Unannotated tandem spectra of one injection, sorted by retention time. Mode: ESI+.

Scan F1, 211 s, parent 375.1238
Main peaks (>15%):
291.104 292.105 342.089
Other peaks (<15%):
248.086 259.074 276.078 297.091 298.097 314.095 315.100 325.085 326.094 327.084 330.093 340.110 341.090 343.091 357.114

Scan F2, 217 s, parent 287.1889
Main peaks (>15%):
253.069 254.072 267.087 268.094 269.094
Other peaks (<15%):
91.049 107.081 109.096 135.115 143.031 153.054 239.051 240.057 251.165 255.066 257.069 270.091 285.096

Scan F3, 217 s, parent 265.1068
Main peaks (>15%):
107.081 189.046 191.030 219.178 235.130 249.152 250.161 252.158 253.069 263.089

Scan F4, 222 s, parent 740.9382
Main peaks (>15%):
227.142 228.147 241.138 255.110 257.127 291.106 297.244 298.212 317.086 319.097 321.123 326.207 343.095 345.104 425.280 445.134 524.338 587.303

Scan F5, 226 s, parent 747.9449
Main peaks (>15%):
227.141 257.126 298.214 326.210 425.278 524.346
Other peaks (<15%):
157.133 228.143 258.129 284.199 299.216 327.214 383.268 418.209 426.280 525.351 587.296 637.433

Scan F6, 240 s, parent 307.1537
Main peaks (>15%):
91.048 119.081 264.085 307.154
Other peaks (<15%):
93.069 103.053 109.101 173.130 212.231 248.081 251.098 259.121 273.106 289.114 289.211 291.112 293.090 305.129

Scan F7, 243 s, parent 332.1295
Main peaks (>15%):
286.086 287.087 291.113 301.111 302.110 329.214 330.210 332.130
Other peaks (<15%):
133.090 161.093 244.085 256.125 258.092 289.107 290.091 293.106 303.102 320.067

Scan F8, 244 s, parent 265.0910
Main peaks (>15%):
105.034 107.082 149.121 153.067 181.066 182.069 198.074 199.080 200.079 209.094 222.062 225.153 236.083 238.224 250.064 250.145
Other peaks (<15%):
117.074 225.056

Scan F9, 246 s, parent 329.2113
Main peaks (>15%):
109.105 268.301 301.113 329.211
Other peaks (<15%):
95.080 115.051 133.064 161.063 171.115 215.140 243.209 253.192 269.305 289.116 303.115 308.106 313.218 327.121

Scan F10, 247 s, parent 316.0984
Main peaks (>15%):
248.085 273.080 291.101 316.099
Other peaks (<15%):
113.062 117.072 220.086 230.089 247.093 259.072 260.095 270.094 271.204 274.082 275.073 276.083 292.110 301.082

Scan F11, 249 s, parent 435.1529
Main peaks (>15%):
277.117 279.106 291.106 292.106 303.104 305.120 315.102 333.113 359.130
Other peaks (<15%):
275.103 287.114 300.084 307.104 316.105 321.111 331.108 341.114 344.108

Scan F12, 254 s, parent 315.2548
Main peaks (>15%):
273.094 276.078 291.104 304.075
Other peaks (<15%):
202.087 245.097 247.076 248.087 258.071 259.076 261.091 275.078 283.081 286.068 287.075 289.078 301.089 303.068

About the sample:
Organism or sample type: Streptomyces sp. QL37
MS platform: microTOF LC
Preparation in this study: Culture extracts diluted 1:10 and analysed by microTOF LC-MS; media controls diluted 1:10 or 1:100.
Medium: minimal medium (MM)
Genotype: empty vector pSET152
Title: Streptomyces species QL37 standards
